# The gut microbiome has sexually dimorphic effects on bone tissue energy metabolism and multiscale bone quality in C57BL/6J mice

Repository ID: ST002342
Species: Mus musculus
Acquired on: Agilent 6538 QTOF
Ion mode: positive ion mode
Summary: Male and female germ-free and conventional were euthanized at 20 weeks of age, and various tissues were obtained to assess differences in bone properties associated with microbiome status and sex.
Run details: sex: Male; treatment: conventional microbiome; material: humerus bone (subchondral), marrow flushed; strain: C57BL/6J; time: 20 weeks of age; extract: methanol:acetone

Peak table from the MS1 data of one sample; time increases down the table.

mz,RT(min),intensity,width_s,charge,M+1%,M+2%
264.839,4.91,9.0e3,10,-,-,-
165.962,4.91,8.3e3,8,-,-,-
190.908,4.91,8.1e3,10,-,-,-
248.866,4.91,4.9e3,7,-,-,-
478.830,4.91,4.2e3,7,-,-,-
337.902,4.91,3.9e3,10,-,-,-
736.396,4.93,8.9e3,8,2,71,-
290.843,4.93,8.5e3,7,-,-,-
206.880,4.93,8.4e3,8,-,-,-
330.104,4.93,8.3e3,7,-,-,-
124.920,4.93,6.9e3,10,-,-,-
712.388,4.93,6.0e3,8,-,-,-
266.835,4.93,5.4e3,7,-,-,-
426.818,4.93,4.6e3,7,-,-,-
436.224,4.96,1.0e4,11,-,-,-
118.120,4.96,9.6e3,12,-,-,-
209.983,5.00,1.2e4,5,-,-,-
569.242,5.07,1.2e4,5,-,-,-
847.352,5.07,1.2e4,5,-,-,-
152.016,5.07,1.1e4,11,-,-,-
752.260,5.07,1.0e4,7,-,-,-
736.283,5.09,7.7e3,5,-,-,-
338.247,5.11,1.2e4,5,-,-,-
132.371,5.11,1.1e4,8,-,-,-
605.216,5.11,9.1e3,5,-,-,-
392.165,5.14,1.3e4,7,-,-,-
392.199,5.14,1.3e4,5,-,-,-
105.043,5.14,1.2e4,7,-,-,-
121.063,5.16,1.0e4,7,-,-,-
428.227,5.18,1.3e4,11,-,-,-
291.151,5.18,1.3e4,7,-,-,-
242.153,5.18,9.7e3,12,-,-,-
213.119,5.18,8.5e3,8,-,-,-
168.030,5.25,1.2e4,11,-,-,-
585.369,5.25,1.2e4,8,-,-,-
169.983,5.25,1.2e4,16,-,-,-
157.166,5.25,1.1e4,5,-,-,-
196.138,5.25,1.1e4,8,-,-,-
407.224,5.25,7.0e3,5,-,-,-
128.140,5.27,1.0e4,7,-,-,-
112.083,5.27,7.0e3,5,-,-,-
332.034,5.30,1.3e4,12,-,-,-
120.063,5.30,1.3e4,11,-,-,-
563.251,5.30,1.1e4,7,-,-,-
812.533,5.30,1.0e4,18,1,54,-
261.128,5.30,5.1e3,18,-,-,-
222.143,5.30,4.9e3,7,-,-,-
488.229,5.32,8.7e3,10,-,-,-
788.534,5.32,7.9e3,23,-,-,-
260.190,5.32,7.6e3,8,-,-,-
566.317,5.32,6.1e3,11,-,-,-
212.140,5.32,5.3e3,41,-,-,-
371.320,5.34,9.5e3,10,-,-,-
109.073,5.34,9.4e3,15,-,-,-
588.301,5.34,7.6e3,10,-,-,-
409.276,5.36,7.8e3,7,-,-,-
333.995,5.36,7.0e3,8,-,-,-
893.463,5.39,1.3e4,10,1,40,-
365.273,5.39,1.1e4,10,-,-,-
606.260,5.39,9.3e3,7,-,-,-
139.117,5.39,8.1e3,25,-,-,-
628.293,5.39,5.1e3,5,-,-,-
298.040,5.41,1.2e4,14,-,-,-
240.230,5.41,8.7e3,10,-,-,-
604.292,5.41,7.5e3,7,-,-,-
606.312,5.41,6.3e3,10,-,-,-
790.547,5.41,4.9e3,15,-,-,-
299.121,5.43,7.9e3,26,-,-,-
152.115,5.45,1.1e4,90,-,-,-
111.940,5.45,6.6e3,23,-,-,-
101.962,5.45,6.1e3,25,-,-,-
102.951,5.45,5.5e3,27,-,-,-
124.202,5.45,4.4e3,26,-,-,-
357.241,5.48,9.5e3,29,-,-,-
137.106,5.48,8.9e3,169,-,-,-
147.087,5.48,5.2e3,14,-,-,-
112.050,5.50,6.3e3,23,-,-,-
126.089,5.50,4.7e3,16,-,-,-
135.923,5.52,1.2e4,69,-,-,-
349.059,5.55,9.5e3,14,-,-,-
120.907,5.55,9.4e3,90,-,-,-
238.965,5.55,3.9e3,8,-,-,-
466.326,5.57,1.1e4,12,-,-,-
371.038,5.57,8.2e3,15,-,-,-
122.903,5.57,4.7e3,31,-,-,-
124.253,5.57,3.1e3,11,-,-,-
169.055,5.59,1.3e4,18,-,-,-
147.075,5.59,1.1e4,19,-,-,-
120.097,5.59,1.0e4,31,-,-,-
159.003,5.59,9.4e3,16,-,-,-
460.277,5.59,5.3e3,8,-,-,-
101.068,5.59,5.0e3,15,-,-,-
527.136,5.59,4.5e3,8,-,-,-
347.061,5.59,4.3e3,10,-,-,-
385.267,5.61,1.2e4,11,-,-,-
937.487,5.61,9.3e3,10,-,-,-
180.095,5.61,8.4e3,14,-,-,-
462.294,5.61,6.7e3,7,-,-,-
120.086,5.64,1.0e4,12,-,-,-
564.242,5.64,8.7e3,11,-,-,-
359.084,5.64,6.8e3,14,-,-,-
586.220,5.64,5.2e3,7,-,-,-
369.038,5.64,4.6e3,11,-,-,-
549.274,5.66,1.3e4,11,1,43,-
570.247,5.66,9.5e3,11,-,-,-
529.302,5.66,8.3e3,11,-,-,-
530.319,5.66,6.9e3,8,-,-,-
261.178,5.66,5.0e3,8,-,-,-
469.772,5.66,4.5e3,5,-,-,-
213.154,5.66,4.4e3,15,-,-,-
524.265,5.68,1.1e4,10,-,-,-
177.019,5.68,6.6e3,27,-,-,-
132.063,5.73,1.3e4,11,-,-,-
118.195,5.73,8.5e3,10,-,-,-
235.163,5.75,1.2e4,19,-,-,-
476.269,5.75,9.5e3,10,-,-,-
500.267,5.75,8.2e3,12,-,-,-
273.115,5.75,6.3e3,19,-,-,-
118.358,5.75,3.8e3,15,-,-,-
240.095,5.77,7.3e3,16,-,-,-
452.269,5.77,3.8e3,5,-,-,-
137.962,5.80,6.2e3,37,-,-,-
227.000,5.80,3.7e3,8,-,-,-
124.272,5.80,3.4e3,14,-,-,-
933.531,5.80,3.0e3,8,-,-,-
111.943,5.82,4.9e3,16,-,-,-
266.051,5.84,5.0e3,12,-,-,-
206.020,5.84,4.3e3,10,-,-,-
226.152,5.84,3.1e3,10,-,-,-
981.512,5.86,5.1e3,7,-,-,-
121.086,5.86,3.5e3,12,-,-,-
931.514,5.86,3.2e3,7,-,-,-
965.539,5.89,1.2e4,10,1,44,-
491.786,5.89,7.1e3,7,-,-,-
310.016,5.89,6.1e3,11,-,-,-
288.032,5.89,6.0e3,11,-,-,-
900.537,5.89,5.6e3,7,-,-,-
887.552,5.89,4.6e3,12,-,-,-
126.089,5.89,3.7e3,8,-,-,-
261.128,5.93,4.7e3,20,-,-,-
139.104,5.95,7.5e3,38,-,-,-
848.365,5.98,8.0e3,7,-,-,-
820.573,6.00,1.2e4,8,1,62,-
818.591,6.00,8.8e3,8,-,-,-
506.353,6.00,8.3e3,16,-,-,-
139.100,6.00,8.1e3,49,-,-,-
385.165,6.00,7.8e3,7,-,-,-
502.323,6.00,7.1e3,14,-,-,-
166.128,6.00,7.0e3,79,-,-,-
383.161,6.02,1.2e4,8,-,-,-
431.746,6.02,1.1e4,7,-,-,-
886.502,6.02,1.1e4,7,-,-,-
826.531,6.02,8.2e3,5,-,-,-
898.456,6.02,7.1e3,5,-,-,-
796.611,6.04,1.3e4,8,-,-,-
124.175,6.07,7.1e3,74,-,-,-
124.191,6.07,5.4e3,74,-,-,-
473.140,6.09,9.5e3,16,-,-,-
513.799,6.09,8.4e3,5,-,-,-
822.546,6.09,7.4e3,7,-,-,-
504.336,6.11,6.8e3,5,-,-,-
406.740,6.14,8.1e3,8,-,-,-
748.602,6.16,1.2e4,7,-,-,-
766.560,6.16,8.5e3,8,-,-,-
162.123,6.16,5.5e3,44,-,-,-
718.565,6.18,9.0e3,8,-,-,-
742.562,6.20,7.1e3,7,-,-,-
124.198,6.20,4.6e3,8,-,-,-
124.229,6.20,4.1e3,27,-,-,-
326.147,6.23,5.9e3,10,-,-,-
592.256,6.23,4.8e3,16,-,-,-
524.289,6.23,4.2e3,16,-,-,-
198.081,6.23,4.1e3,18,-,-,-
282.160,6.25,6.0e3,10,-,-,-
174.143,6.27,1.0e4,31,-,-,-
220.064,6.27,9.6e3,35,-,-,-
120.078,6.27,7.4e3,69,-,-,-
122.068,6.27,2.8e3,12,-,-,-
192.155,6.29,1.0e4,87,-,-,-
254.144,6.29,6.0e3,31,-,-,-
118.120,6.29,4.7e3,29,-,-,-
134.093,6.29,4.3e3,38,-,-,-
123.135,6.29,4.3e3,48,-,-,-
136.074,6.29,3.0e3,18,-,-,-
123.154,6.29,2.4e3,12,-,-,-
535.811,6.32,9.3e3,7,2,55,-
325.181,6.32,5.5e3,27,-,-,-
169.983,6.32,4.7e3,19,-,-,-
212.140,6.32,4.6e3,27,-,-,-
790.547,6.32,3.7e3,10,-,-,-
122.903,6.32,3.5e3,20,-,-,-
522.276,6.32,3.3e3,12,-,-,-
114.088,6.32,2.8e3,14,-,-,-
853.569,6.34,6.4e3,5,1,58,-
548.288,6.34,5.5e3,18,-,-,-
427.292,6.34,5.4e3,5,-,-,-
123.054,6.36,3.3e3,14,-,-,-
498.278,6.36,2.8e3,10,-,-,-
147.087,6.39,6.4e3,45,-,-,-
643.279,6.39,4.8e3,22,-,-,-
126.019,6.39,4.2e3,15,-,-,-
124.241,6.39,3.3e3,18,-,-,-
130.084,6.39,2.8e3,10,-,-,-
217.097,6.41,3.3e3,15,-,-,-
311.168,6.41,2.9e3,20,-,-,-
107.965,6.41,2.5e3,11,-,-,-
141.953,6.43,3.2e3,18,-,-,-
303.225,6.45,3.3e3,7,-,-,-
137.041,6.45,2.6e3,11,-,-,-
284.009,6.48,1.1e4,8,-,-,-
261.128,6.48,5.2e3,41,-,-,-
114.955,6.48,2.7e3,8,-,-,-
286.011,6.50,7.6e3,7,-,-,-
240.127,6.50,5.8e3,30,-,-,-
274.052,6.50,4.3e3,7,-,-,-
148.110,6.50,4.2e3,35,-,-,-
226.152,6.52,3.0e3,18,-,-,-
126.097,6.52,2.6e3,11,-,-,-
110.941,6.52,2.6e3,8,-,-,-
557.825,6.54,1.2e4,8,2,45,-
217.103,6.54,4.7e3,14,-,-,-
113.935,6.54,4.2e3,29,-,-,-
434.301,6.57,9.2e3,7,-,-,-
835.654,6.57,7.7e3,7,-,-,-
210.013,6.57,7.4e3,18,-,-,-
435.302,6.57,7.3e3,7,-,-,-
102.053,6.59,8.7e3,26,-,-,-
149.021,6.59,6.8e3,20,-,-,-
101.962,6.59,6.2e3,44,-,-,-
603.284,6.59,4.2e3,22,-,-,-
166.133,6.59,3.4e3,10,-,-,-
254.128,6.61,6.7e3,12,-,-,-
241.125,6.61,4.5e3,26,-,-,-
268.143,6.64,1.1e4,10,-,-,-
312.132,6.64,9.7e3,8,-,-,-
195.053,6.64,7.4e3,5,-,-,-
209.072,6.64,6.9e3,7,-,-,-
320.096,6.64,6.8e3,8,-,-,-
298.118,6.64,6.0e3,11,-,-,-
247.048,6.66,7.3e3,7,-,-,-
185.095,6.66,5.9e3,16,-,-,-
205.038,6.68,1.2e4,14,-,-,-
198.121,6.68,7.4e3,14,-,-,-
295.045,6.68,5.0e3,5,-,-,-
115.960,6.68,4.6e3,41,-,-,-
434.055,6.68,4.4e3,5,-,-,-
358.136,6.70,1.1e4,11,-,-,-
102.951,6.70,6.9e3,48,-,-,-
343.281,6.70,6.4e3,5,-,-,-
651.251,6.70,4.6e3,5,-,-,-
112.954,6.70,4.2e3,14,-,-,-
567.294,6.70,3.2e3,7,-,-,-
264.109,6.73,1.0e4,12,-,-,-
125.014,6.73,8.4e3,14,-,-,-
340.034,6.73,4.5e3,10,-,-,-
126.023,6.75,1.3e4,18,-,-,-
579.838,6.75,9.5e3,7,-,-,-
234.060,6.75,9.5e3,7,-,-,-
237.006,6.75,5.3e3,8,-,-,-
594.365,6.75,4.9e3,7,-,-,-
166.128,6.75,4.8e3,15,-,-,-
376.012,6.75,4.8e3,5,-,-,-
120.964,6.75,4.0e3,31,-,-,-
111.940,6.77,8.4e3,59,-,-,-
310.095,6.77,6.7e3,7,-,-,-
249.086,6.77,6.0e3,7,-,-,-
126.961,6.79,1.0e4,78,-,-,-
580.348,6.79,8.1e3,5,-,-,-
118.907,6.82,1.2e4,79,-,-,-
200.079,6.82,8.8e3,8,-,-,-
141.043,6.82,7.4e3,16,-,-,-
128.960,6.82,4.2e3,37,-,-,-
115.975,6.84,4.4e3,33,-,-,-
123.962,6.86,5.2e3,35,-,-,-
200.118,6.86,5.0e3,5,-,-,-
658.228,6.91,1.2e4,8,-,-,-
648.273,6.93,7.3e3,5,-,-,-
303.122,6.93,7.3e3,8,-,-,-
582.285,6.95,1.1e4,5,-,-,-
1085.640,7.00,1.3e4,7,-,-,-
237.987,7.00,1.2e4,12,-,-,-
478.320,7.02,1.1e4,5,-,-,-
586.228,7.02,1.1e4,5,-,-,-
316.021,7.02,7.9e3,7,-,-,-
580.281,7.04,1.2e4,7,-,-,-
239.234,7.04,1.1e4,5,-,-,-
275.626,7.04,1.1e4,5,-,-,-
492.302,7.09,8.2e3,5,-,-,-
108.077,7.09,5.8e3,139,-,-,-
111.940,7.11,7.9e3,123,-,-,-
147.087,7.11,5.9e3,212,-,-,-
120.907,7.11,5.5e3,40,-,-,-
166.128,7.11,3.9e3,71,-,-,-
113.939,7.13,3.9e3,20,-,-,-
176.113,7.16,7.6e3,23,-,-,-
137.962,7.16,7.2e3,142,-,-,-
634.331,7.16,6.2e3,7,-,-,-
623.864,7.16,6.1e3,5,-,-,-
261.156,7.16,5.5e3,7,-,-,-
174.143,7.20,4.9e3,396,-,-,-
122.068,7.20,4.0e3,45,-,-,-
186.100,7.23,5.9e3,23,-,-,-
230.092,7.23,4.8e3,33,-,-,-
129.098,7.23,2.6e3,22,-,-,-
133.036,7.25,9.5e3,26,-,-,-
362.129,7.25,3.3e3,7,-,-,-
121.086,7.25,2.5e3,20,-,-,-
384.114,7.27,1.2e4,14,-,-,-
150.123,7.27,6.5e3,106,-,-,-
550.253,7.29,6.1e3,14,2,60,-
334.115,7.32,1.3e4,10,-,-,-
111.051,7.32,5.4e3,37,-,-,-
655.340,7.32,4.2e3,14,-,-,-
1077.519,7.32,3.6e3,11,-,-,-
112.083,7.32,3.4e3,56,-,-,-
350.086,7.32,3.3e3,8,-,-,-
212.135,7.32,3.2e3,10,-,-,-
114.914,7.32,2.5e3,5,-,-,-
126.019,7.32,2.4e3,29,-,-,-
439.900,7.34,6.9e3,5,-,-,-
645.875,7.34,5.5e3,5,-,-,-
123.135,7.34,3.6e3,223,-,-,-
295.045,7.34,2.3e3,18,-,-,-
308.102,7.36,5.0e3,8,-,-,-
109.987,7.36,3.6e3,153,-,-,-
615.345,7.36,3.2e3,5,-,-,-
102.053,7.36,3.0e3,41,-,-,-
166.092,7.38,5.8e3,50,-,-,-
263.104,7.38,5.6e3,54,-,-,-
186.105,7.38,3.9e3,12,-,-,-
163.966,7.38,3.8e3,74,-,-,-
279.072,7.38,3.2e3,37,-,-,-
124.175,7.38,2.1e3,121,-,-,-
115.975,7.41,6.1e3,140,-,-,-
150.097,7.41,5.1e3,41,-,-,-
107.060,7.41,3.8e3,12,-,-,-
139.117,7.41,3.4e3,35,-,-,-
181.105,7.41,3.1e3,45,-,-,-
635.312,7.41,3.1e3,16,-,-,-
171.091,7.43,4.9e3,35,-,-,-
110.005,7.43,3.3e3,10,-,-,-
125.068,7.45,6.4e3,38,-,-,-
249.091,7.45,2.9e3,12,-,-,-
230.884,7.48,6.4e3,123,-,-,-
154.069,7.48,2.9e3,38,-,-,-
180.109,7.48,2.6e3,11,-,-,-
210.084,7.48,2.6e3,19,-,-,-
677.352,7.50,3.9e3,10,2,76,-
148.110,7.50,3.5e3,114,-,-,-
132.099,7.50,3.2e3,101,-,-,-
214.136,7.50,2.1e3,19,-,-,-
147.108,7.52,9.9e3,53,-,-,-
188.914,7.52,9.5e3,119,-,-,-
197.133,7.52,4.6e3,44,-,-,-
377.153,7.52,4.4e3,5,-,-,-
191.072,7.52,4.0e3,56,-,-,-
200.034,7.52,3.4e3,35,-,-,-
342.064,7.52,2.6e3,29,-,-,-
670.365,7.54,7.2e3,7,2,70,-
454.572,7.54,5.7e3,5,-,-,-
331.020,7.54,3.5e3,27,-,-,-
227.111,7.57,1.1e4,59,-,-,-
285.089,7.57,7.9e3,52,-,-,-
212.140,7.57,4.7e3,82,-,-,-
157.075,7.57,3.0e3,56,-,-,-
169.113,7.57,2.8e3,34,-,-,-
271.072,7.57,2.7e3,35,-,-,-
308.096,7.57,2.6e3,34,-,-,-
118.082,7.57,2.3e3,22,-,-,-
214.915,7.59,8.4e3,97,-,-,-
197.138,7.59,4.7e3,25,-,-,-
185.058,7.59,4.5e3,34,-,-,-
139.121,7.59,3.1e3,19,-,-,-
140.915,7.59,2.9e3,20,-,-,-
152.076,7.61,3.2e3,52,-,-,-
125.984,7.63,3.4e3,49,-,-,-
194.088,7.63,2.5e3,34,-,-,-
226.152,7.63,2.5e3,19,-,-,-
105.951,7.68,1.2e4,217,-,-,-
114.914,7.70,3.9e3,119,-,-,-
186.105,7.70,3.4e3,15,-,-,-
699.369,7.70,3.0e3,10,-,-,-
162.916,7.70,3.0e3,10,-,-,-
1049.487,7.70,2.6e3,11,-,-,-
692.378,7.72,5.9e3,5,-,-,-
536.238,7.72,4.8e3,12,-,-,-
469.252,7.72,4.6e3,7,3,91,-
107.056,7.75,2.8e3,19,-,-,-
189.154,7.77,9.1e3,19,-,-,-
129.098,7.77,2.3e3,22,-,-,-
136.069,7.77,2.2e3,14,-,-,-
391.174,7.79,5.5e3,12,-,-,-
124.183,7.79,1.7e3,15,-,-,-
150.101,7.82,3.9e3,12,-,-,-
204.884,7.84,4.7e3,87,-,-,-
331.020,7.84,2.7e3,7,-,-,-
102.937,7.84,2.4e3,76,-,-,-
721.383,7.86,2.4e3,7,-,-,-
124.160,7.86,2.3e3,19,-,-,-
238.997,7.91,1.1e4,33,-,-,-
